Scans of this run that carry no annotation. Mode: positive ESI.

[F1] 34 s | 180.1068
# 50-100%
180.1033
# 5-20%
79.0595, 97.0637, 97.9915, 132.0731, 136.0747, 143.0714, 147.0914, 150.0561, 151.0657, 152.0643, 152.9348, 153.0534, 157.9772, 162.9797, 163.0874, 163.1357, 178.0844
# 0-5%
136.9552

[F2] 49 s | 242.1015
# 50-100%
242.0995
# 5-20%
82.0638, 84.0801, 133.0784, 139.0859, 152.0527, 153.0549, 154.0898, 165.1037, 177.0361, 189.0751, 201.9280, 206.0372, 226.1102, 227.0986, 238.0633
# 0-5%
136.0755

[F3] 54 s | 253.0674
# 50-100%
253.0671
# 5-20%
119.9089, 135.0805, 141.1126, 145.0484, 146.0587, 149.0745, 155.0001, 166.0862, 174.1062, 191.0630, 207.9876, 213.9454, 228.0235, 236.0911

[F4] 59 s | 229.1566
# 50-100%
182.1198, 229.1585
# 20-50%
87.0537, 98.9912, 117.0692, 123.0738, 181.9462, 202.2151, 204.9702, 215.0549

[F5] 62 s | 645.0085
# 50-100%
178.0802, 198.9928, 214.9985, 300.8842, 313.0721, 324.8313, 355.0366, 363.0754, 373.2246, 434.0257, 447.9803, 473.8865, 474.9128, 501.5976, 523.0300, 540.1188, 542.0040, 570.0627, 573.9522, 585.0457, 595.4721, 605.1090
# 20-50%
395.0488, 491.0348

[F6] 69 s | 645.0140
# 50-100%
645.0233
# 20-50%
179.0053, 204.0392, 242.9005, 288.8748, 323.0509, 333.0195, 352.0244, 376.8436, 377.0815, 384.1380, 390.9942, 409.0530, 438.8416, 495.9339, 523.0309, 583.0379, 596.9081, 598.5476, 602.0035, 617.9564, 624.9048, 626.0756, 635.8818

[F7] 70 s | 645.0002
# 50-100%
259.0414, 286.8978, 287.0104, 295.0192, 299.1237, 320.7807, 326.9736, 346.9935, 349.9205, 351.0726, 355.9547, 408.0189, 415.0207, 478.0055, 484.9781, 504.8558, 511.0533, 528.0125, 559.7795, 610.0403, 618.9794, 622.0265, 626.1873, 645.0037
# 20-50%
173.0717, 358.0741

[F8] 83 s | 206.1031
# 50-100%
146.0634, 188.0704
# 5-20%
144.0805, 159.0933, 189.0746
# 0-5%
116.0523, 118.0659, 143.0737, 156.9763, 160.0959, 170.0196, 170.0642, 187.9551, 187.9939

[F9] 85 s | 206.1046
# 50-100%
188.0712
# 20-50%
146.0606
# 5-20%
118.0670, 142.0643, 144.0832, 170.0611, 189.0721, 206.1026
# 0-5%
132.0769, 159.0938

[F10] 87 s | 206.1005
# 50-100%
188.0721
# 20-50%
146.0605
# 5-20%
117.0590, 118.0669, 132.0837, 143.0733, 144.0811, 170.0613, 189.0773
# 0-5%
80.0407, 119.0661, 159.0293, 201.0474

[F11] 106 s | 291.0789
# 50-100%
289.0911, 291.0814
# 5-20%
97.0679, 136.0791, 137.9690, 174.9956, 177.0477, 182.0785, 186.0771, 189.1224, 195.0538, 207.0551, 221.0704, 222.0778, 231.0907, 232.0839, 247.0775, 247.1096, 265.0988
# 0-5%
89.0607, 119.0510, 123.0434, 134.0199, 151.0977, 225.0584, 233.1332, 251.0846, 289.0468

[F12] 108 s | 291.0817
# 50-100%
289.0919, 291.0827
# 5-20%
203.0598, 221.0685, 265.0979
# 0-5%
95.8751, 173.9699, 177.0453, 187.0286, 195.9439, 231.0871, 277.9685

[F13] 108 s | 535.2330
# 50-100%
297.0927
# 5-20%
261.1329, 262.1366, 298.0990
# 0-5%
195.0652, 367.1186, 399.4253, 418.1284

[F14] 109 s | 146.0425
# 50-100%
146.0413
# 20-50%
113.0358, 114.9702, 126.0446, 133.0397
# 5-20%
98.9926, 102.0933, 104.0095, 115.0087, 116.9687, 117.0364, 118.0656, 119.0027, 120.0244, 122.0453, 124.0158, 124.9798, 129.0609, 132.0458, 132.9801, 135.0435, 137.0144

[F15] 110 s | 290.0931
# 50-100%
231.0842, 290.0940
# 20-50%
177.0433
# 5-20%
116.0131, 121.0689, 123.0425, 173.0858, 176.0848, 177.0196, 201.1092, 205.1939, 230.8759, 231.0300, 239.0801, 256.0329, 261.1724, 264.0466, 272.1627, 275.0647, 288.1317, 288.1918
# 0-5%
204.0320, 217.0828, 221.0575, 251.0823, 287.0621, 288.0889, 288.3155

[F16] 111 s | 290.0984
# 50-100%
89.0605, 130.0899, 156.9634, 169.0330, 177.0391, 181.0351, 187.0729, 195.0500, 217.1238, 218.1643, 231.0905, 257.2101, 265.0981, 273.1621
# 20-50%
84.9599, 96.0303, 128.0051, 129.1030, 140.0680, 142.1141, 175.0973, 186.0583, 189.0555, 225.0621, 227.9936, 228.0778, 251.0716, 285.0550

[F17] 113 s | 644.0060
# 50-100%
644.0043
# 5-20%
124.0922, 126.0897, 228.9120, 239.1001, 283.0811, 331.9271, 352.1104, 365.0346, 371.1560, 390.8581, 444.1008, 467.0870, 506.0730, 540.0002, 540.2608, 555.9268, 580.0569, 589.2158, 609.1057, 641.0002, 641.2584

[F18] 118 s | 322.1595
# 50-100%
303.1415
# 20-50%
164.0698, 182.0826, 280.1725
# 5-20%
97.0785, 120.0852, 121.0878, 149.0306, 170.9540, 177.0447, 177.0970, 178.0450, 198.0924, 204.1150, 206.1248, 206.9802, 216.0603, 219.1598, 222.0459, 232.0873, 260.0529, 264.9758, 277.0847, 299.0114, 302.1254, 320.1081, 320.1483, 320.2718

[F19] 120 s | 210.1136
# 50-100%
210.1116
# 5-20%
89.0619, 96.0485, 135.0892, 151.0583, 154.0568, 165.1063, 177.1150, 193.0854
# 0-5%
81.0441, 103.0771, 112.0862, 145.0613, 168.9231, 173.0734

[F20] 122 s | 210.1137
# 50-100%
210.1149
# 5-20%
81.0696, 85.0665, 89.0580, 96.0453, 109.1007, 151.0754, 191.0723, 192.1011, 193.0858, 200.9994
# 0-5%
193.1252

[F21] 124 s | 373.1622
# 50-100%
86.0968, 106.0537, 128.1014, 133.0885, 140.9957, 173.1343, 174.0979, 199.0894, 216.1160, 237.9159, 241.0927, 251.1346, 253.0351, 265.9508, 267.0558, 276.9814, 279.7850, 284.1507, 295.1332, 296.1385, 326.0362, 331.0664, 336.1006, 348.6808, 358.1985, 360.0144, 371.1197, 371.2022

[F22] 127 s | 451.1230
# 50-100%
451.1248
# 5-20%
207.8177, 259.0334, 265.0970, 283.1189, 327.6775, 331.1748, 449.1504, 449.2652
# 0-5%
95.0464, 99.9863, 119.0908, 185.0896, 208.9975, 237.0766, 239.0861, 261.0443, 279.1656, 284.1956, 292.1228, 299.0583, 312.1518, 319.9500, 331.0721, 332.1775, 350.9945, 393.2296, 418.1529

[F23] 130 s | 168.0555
# 50-100%
168.0554
# 20-50%
139.0529
# 5-20%
84.9605, 126.0447, 148.0562
# 0-5%
88.9885, 102.9699, 104.0308, 105.0362, 113.0375, 117.0424, 122.0416, 123.0448, 123.0936, 125.9889, 133.0131, 135.0507, 136.0383, 137.1375, 139.8555, 145.0229, 146.0463, 150.9934, 151.0936, 155.0467, 158.0201

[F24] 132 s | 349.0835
# 50-100%
349.0856
# 20-50%
221.0698, 291.0765, 347.1645
# 5-20%
115.0095, 133.0116, 177.0444, 195.0566, 199.1455, 203.0567, 223.0793, 239.0810, 244.0903, 247.0878, 321.0796
# 0-5%
151.0292, 178.0180, 189.0418, 190.1189, 194.0766, 206.9835, 213.1115, 243.1248, 258.1126, 269.8894, 292.0747, 332.0926, 337.0945

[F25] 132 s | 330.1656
# 50-100%
103.0394, 265.1295, 311.1343
# 20-50%
191.0926, 266.1318
# 5-20%
87.0426, 103.0759, 104.0435, 147.0669, 163.0970, 192.0963, 207.1203, 209.1024, 235.1166, 275.1112, 312.1390, 328.1575

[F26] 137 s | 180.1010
# 50-100%
180.1003
# 5-20%
155.9777, 158.9863, 163.0876
# 0-5%
87.0957, 97.1052, 105.0679, 119.0897, 120.0550, 135.0921, 146.0656, 164.0705, 167.0236, 172.0289, 173.0468, 178.1265

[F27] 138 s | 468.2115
# 50-100%
371.2260, 388.2540
# 20-50%
89.0577, 133.0862, 465.1945, 466.1979
# 5-20%
138.0662, 142.0411, 165.0517, 177.1205, 179.0872, 180.0633, 228.0718, 267.2015, 300.1021, 330.2051, 331.1128, 338.1017, 347.0645, 368.9491, 389.2239, 389.2547, 393.1760, 393.2134, 402.2099, 434.1265, 439.2194, 466.2583

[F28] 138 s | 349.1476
# 50-100%
175.1145, 249.1062, 261.1239, 288.0957, 303.1578, 347.1724, 347.2003
# 20-50%
86.0949, 99.0845, 173.1223, 178.0682, 182.0816, 194.0805, 197.0638, 207.1003, 217.1032, 227.1191, 230.0255, 230.9254, 250.1037, 272.0370, 279.1165, 291.1411, 298.1477, 302.1200, 327.9922, 329.1204, 337.2491

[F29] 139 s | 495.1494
# 50-100%
495.1481
# 20-50%
493.2201
# 5-20%
109.1019, 158.1219, 183.0801, 227.0740, 237.0800, 239.0915, 248.1370, 277.1474, 279.1135, 281.1184, 291.1387, 301.1331, 306.2302, 313.9490, 322.1524, 354.2047, 364.1467, 366.1566, 376.1302, 379.2562, 395.1947, 398.0396, 400.0542, 416.2566, 425.6912, 480.2061

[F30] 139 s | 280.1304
# 50-100%
280.1266
# 20-50%
165.0708, 236.1437
# 5-20%
103.0414, 118.0912, 121.0736, 122.0617, 147.0573, 149.0199, 149.0700, 154.9439, 167.0879, 189.0928, 191.0374, 215.0455, 218.1129, 219.0558, 220.1388, 225.1652, 235.0662, 245.8819, 247.1337, 260.1655, 261.1380, 263.1347, 264.0275, 267.0640

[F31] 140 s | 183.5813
# 50-100%
161.0663
# 20-50%
139.0526, 148.0576
# 5-20%
98.9776, 126.0457, 145.0184, 159.9703, 160.9707, 163.0293, 181.0377
# 0-5%
100.9931, 127.0453, 139.0263, 141.9573, 151.0487, 162.0706, 180.0222

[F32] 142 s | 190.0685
# 50-100%
190.0684
# 20-50%
139.0517, 161.0662
# 5-20%
117.0383, 126.0433, 146.0637, 148.0560, 152.0621
# 0-5%
103.0388, 116.0491, 133.0179, 133.9557, 138.0325, 145.0178, 146.0417, 149.0897, 150.1131, 155.0465, 159.0157, 163.0288, 163.0668, 164.0352, 167.9566, 168.0580, 177.0427, 181.0365, 187.0287

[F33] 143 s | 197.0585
# 50-100%
168.0560, 197.0589
# 5-20%
133.0189, 139.0527, 148.0602, 155.0457, 159.0488
# 0-5%
81.0689, 104.0286, 107.0155, 114.9422, 126.0443, 141.0585, 146.0381, 147.0399, 150.0965, 160.0519, 179.1172

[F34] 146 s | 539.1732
# 50-100%
539.1740
# 20-50%
523.2561
# 5-20%
86.0929, 109.0089, 153.0293, 158.9976, 228.1520, 239.1491, 261.0496, 292.2047, 304.1670, 362.1937, 419.2242, 437.2383, 439.2534, 450.7385, 494.1869, 536.1628, 537.1805, 537.2308
# 0-5%
135.0236, 210.0757, 262.1170, 270.1827, 324.0460, 441.2426, 442.2400, 537.2718

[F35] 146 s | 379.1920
# 50-100%
377.1422, 379.1934
# 5-20%
116.8460, 166.0923, 170.9678, 243.0944, 319.1376
# 0-5%
93.0685, 132.1021, 160.1116, 194.0827, 198.0493, 201.1174, 215.0838, 219.1142, 229.1132, 229.1382, 230.9149, 241.0901, 244.1927, 267.1606, 270.1725, 320.1318, 359.1598, 361.0790, 365.0067, 377.0707, 377.2393

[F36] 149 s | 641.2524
# 50-100%
371.2291
# 5-20%
89.0602, 133.0865, 156.0116, 177.1137, 271.0327, 372.2317

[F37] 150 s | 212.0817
# 50-100%
212.0809
# 20-50%
161.0656, 183.0789
# 5-20%
126.0443, 139.0539, 190.0700
# 0-5%
84.9575, 95.0194, 98.0617, 108.0334, 123.0834, 135.0541, 137.0174, 145.0181, 147.0418, 148.0568, 152.0630, 154.0809, 159.0385, 160.0082, 160.0626, 168.0529, 174.0776, 179.0027, 189.9382, 204.0695, 205.0165, 207.0541

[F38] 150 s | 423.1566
# 50-100%
421.1691, 423.1577
# 5-20%
363.1645
# 0-5%
233.0741, 251.0818, 364.1692

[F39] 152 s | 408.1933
# 50-100%
349.1842, 408.1929
# 5-20%
350.1873

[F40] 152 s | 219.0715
# 50-100%
219.0707
# 20-50%
168.0570, 190.0683
# 5-20%
139.0524, 146.0425, 155.0478, 159.0498, 161.0655
# 0-5%
98.0132, 100.0306, 103.0364, 125.9902, 126.0449, 130.0439, 133.0204, 135.0534, 135.1205, 137.0386, 147.0408, 148.0552, 161.0319, 163.0324, 169.0592, 177.0639, 195.0496, 196.0600, 197.9235, 213.0453

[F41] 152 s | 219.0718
# 50-100%
219.0723
# 20-50%
168.0570, 190.0681
# 5-20%
107.0891, 133.0354, 139.0517, 146.0417, 148.0581, 155.0482, 161.0652, 177.0572, 181.0664
# 0-5%
95.0844, 103.0376, 111.0245, 119.0872, 123.1192, 134.1080, 135.0321, 140.0112, 154.9310, 159.0499, 159.1226, 160.0470, 163.0359, 178.0504, 190.0440, 217.1050

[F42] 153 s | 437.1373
# 50-100%
437.1368
# 5-20%
163.0290, 207.0518, 233.0680, 247.0826, 251.0819, 379.1302, 380.1245, 435.1885, 435.2184
# 0-5%
115.0045, 175.0720, 182.0491, 195.0482, 213.0863, 242.1469, 261.1655, 265.0953, 282.1692, 306.0965, 314.8613, 321.1296, 335.0972, 335.1425, 348.1582, 361.0824, 381.1159, 389.2232

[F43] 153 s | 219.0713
# 50-100%
219.0716
# 20-50%
146.0424, 168.0533, 190.0725
# 5-20%
113.9571, 120.0664, 139.0619, 141.0301, 148.0564, 161.0670, 168.0340, 181.0633
# 0-5%
117.0732, 126.0442, 158.9975, 160.9274, 162.0698, 163.0257, 167.1046, 172.0411, 177.0428, 179.9525, 194.9483, 195.0561, 200.0387, 207.0537

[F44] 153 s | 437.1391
# 50-100%
437.1384
# 20-50%
349.1866, 379.1269, 435.2182
# 5-20%
76.0365, 89.0610, 126.0930, 128.0647, 178.1152, 203.0574, 207.0542, 225.0770, 226.1123, 247.0551, 247.0861, 251.0807, 279.1440, 282.1510, 282.9503, 308.1260, 309.1968, 339.2201, 341.0860, 350.1833, 376.6759, 380.1267, 435.1370, 435.1843

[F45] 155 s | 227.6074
# 50-100%
161.0654, 205.0918, 207.0540
# 20-50%
163.0299, 183.0793
# 5-20%
117.0418, 126.0446, 139.0530, 145.0178, 148.0573, 174.0742, 181.0409, 189.0444, 225.0657
# 0-5%
100.9917, 152.0586, 180.1050, 196.0880, 208.0961, 209.0968

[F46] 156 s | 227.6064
# 50-100%
161.0653, 183.0803, 205.0922
# 20-50%
145.0181, 163.0282, 181.0385, 189.0431, 207.0557
# 5-20%
118.0669, 139.0533, 148.0585, 150.0965, 174.0725, 180.1039, 205.0479, 208.0932, 225.0666
# 0-5%
108.8447, 119.0023, 192.9775, 196.0889, 206.0934, 207.0924

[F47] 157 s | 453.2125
# 50-100%
451.2155
# 5-20%
393.2101, 453.2139

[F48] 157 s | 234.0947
# 50-100%
234.0945
# 20-50%
161.0655, 183.0790, 205.0923
# 5-20%
126.0426, 139.0551, 148.0587, 155.0490, 159.0536, 168.0566, 181.0616, 196.0842
# 0-5%
103.0383, 135.1164, 146.0413, 147.0446, 159.0332, 160.0391, 163.0284, 174.0720, 177.0432, 179.0016, 189.0374, 190.0701, 193.1277, 207.0320, 212.0795, 231.0287

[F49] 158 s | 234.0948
# 50-100%
234.0942
# 20-50%
161.0670, 205.0927
# 5-20%
126.0442, 139.0531, 148.0586, 163.0268, 174.0735, 183.0776
# 0-5%
91.0255, 113.0587, 117.1530, 133.0176, 137.1285, 146.0454, 147.0388, 152.0626, 159.0504, 160.0559, 164.0315, 168.0576, 189.0468, 189.8711, 196.0868, 203.0607, 206.0993, 207.0518, 228.9673

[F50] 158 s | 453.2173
# 50-100%
451.2157
# 5-20%
393.2101, 453.2180

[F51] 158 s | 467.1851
# 50-100%
465.1945
# 5-20%
407.1892, 467.1863
# 0-5%
408.1904

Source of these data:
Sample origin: Homo sapiens
Mass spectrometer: maXis
Study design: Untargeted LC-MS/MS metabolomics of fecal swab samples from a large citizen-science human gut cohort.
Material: feces
Extract: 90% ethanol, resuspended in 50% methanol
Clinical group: unhealthy (not otherwise specified)
Title: AmericanGut3K dataset
